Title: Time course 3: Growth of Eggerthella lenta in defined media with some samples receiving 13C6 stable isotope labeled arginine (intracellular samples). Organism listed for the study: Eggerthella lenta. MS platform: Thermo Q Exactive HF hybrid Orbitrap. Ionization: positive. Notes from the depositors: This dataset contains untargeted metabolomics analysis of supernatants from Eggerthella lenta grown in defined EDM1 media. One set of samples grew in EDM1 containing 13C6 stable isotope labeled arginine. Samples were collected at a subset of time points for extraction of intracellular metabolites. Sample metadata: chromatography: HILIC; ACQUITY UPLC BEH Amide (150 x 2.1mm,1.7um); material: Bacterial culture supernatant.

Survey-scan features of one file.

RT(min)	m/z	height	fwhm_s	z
3.88	99.9692	4.6e4	11	-
3.90	77.0389	5.4e5	4	-
3.90	214.1227	8.2e4	15	-
3.91	99.0136	5.6e4	9	-
3.92	215.1049	1.1e5	6	-
3.93	88.1122	4.2e5	11	1
3.94	214.0538	7.9e4	4	-
3.94	164.1071	4.9e4	86	-
3.95	214.2102	4.7e4	5	-
3.95	146.0965	4.5e4	20	-
3.96	196.2217	6.5e4	7	-
3.96	152.0475	4.1e4	27	-
3.97	214.1088	3.4e5	5	-
3.97	154.0864	9.7e4	12	-
3.97	196.1870	8.1e4	14	-
3.97	141.9286	4.8e4	6	-
3.98	214.0315	2.7e5	29	-
3.98	281.9733	1.0e5	8	-
3.98	141.9693	6.7e4	3	-
3.98	183.0013	5.8e4	4	-
3.99	166.0977	1.5e5	72	-
3.99	96.9611	1.1e5	7	-
3.99	215.1045	9.1e4	9	-
3.99	196.1211	6.4e4	7	-
3.99	494.8120	5.5e4	15	-
3.99	141.9910	4.7e4	8	-
3.99	176.1437	4.4e4	14	-
3.99	214.2042	4.4e4	14	-
3.99	371.3159	4.1e4	29	-
4.00	241.2281	4.4e4	15	-
4.01	198.1807	1.9e5	4	-
4.01	214.0600	8.8e4	4	-
4.02	99.0137	6.3e4	6	-
4.02	228.2321	5.4e4	20	-
4.03	190.1436	4.6e4	5	-
4.04	202.1434	5.1e4	15	-
4.05	60.0446	5.2e5	19	1
4.05	214.0672	2.2e5	6	-
4.05	182.9757	1.4e5	9	-
4.05	234.1152	5.7e4	28	-
4.05	99.9691	4.1e4	2	-
4.06	142.0864	5.8e5	235	-
4.06	141.9529	1.7e5	20	-
4.06	142.0040	1.6e5	18	-
4.06	214.1190	1.2e5	7	-
4.06	112.1122	8.0e4	68	-
4.06	258.8859	4.9e4	9	-
4.07	72.9372	6.0e5	18	-
4.07	438.3791	4.9e4	8	-
4.08	214.0319	3.1e5	29	1
4.08	119.0816	5.6e4	43	-
4.08	99.9690	4.3e4	4	-
4.09	198.1940	7.4e4	60	-
4.09	132.0991	4.3e4	6	-
4.10	108.5175	5.4e4	18	-
4.11	154.1340	4.3e4	31	-
4.12	196.1558	1.1e5	10	-
4.13	86.0600	3.1e5	2	-
4.13	114.1279	2.6e5	15	1
4.13	214.1122	2.5e5	8	-
4.13	214.0636	1.5e5	18	-
4.13	198.1740	6.9e4	6	-
4.13	219.0482	5.9e4	35	-
4.13	140.9667	5.6e4	11	-
4.13	217.0978	5.5e4	4	-
4.14	143.0897	6.4e4	48	-
4.15	214.1291	5.9e4	5	-
4.15	141.9884	5.1e4	3	-
4.16	74.0940	9.2e4	10	-
4.17	182.9755	1.4e5	8	-
4.17	214.0604	7.7e4	6	-
4.17	60.0575	4.5e4	4	-
4.18	115.9642	8.7e4	20	-
4.18	346.9262	8.7e4	5	-
4.18	99.0138	5.8e4	13	-
4.18	84.0445	5.1e4	22	-
4.18	214.2047	4.6e4	13	-
4.19	117.0660	1.3e5	6	-
4.19	182.9780	1.2e5	5	-
4.19	141.9883	5.8e4	7	-
4.19	129.0659	5.4e4	9	-
4.19	125.0904	5.1e4	21	-
4.20	60.0446	5.2e5	7	-
4.20	239.1756	5.1e5	6	1
4.20	242.0227	2.7e5	5	-
4.20	196.1804	2.6e5	58	-
4.20	214.0351	2.3e5	4	-
4.20	215.1049	1.2e5	17	-
4.20	198.1961	1.0e5	58	-
4.20	331.9161	7.3e4	43	-
4.20	196.1521	6.7e4	11	-
4.20	215.1089	5.6e4	6	-
4.20	336.3113	5.4e4	18	-
4.20	192.1346	4.9e4	4	-
4.21	86.0965	6.9e5	6	-
4.21	216.9060	1.1e5	6	-
4.21	214.1224	7.0e4	10	-
4.21	196.2187	6.1e4	26	-
4.21	200.0746	5.4e4	32	-
4.22	214.0278	7.6e4	5	-
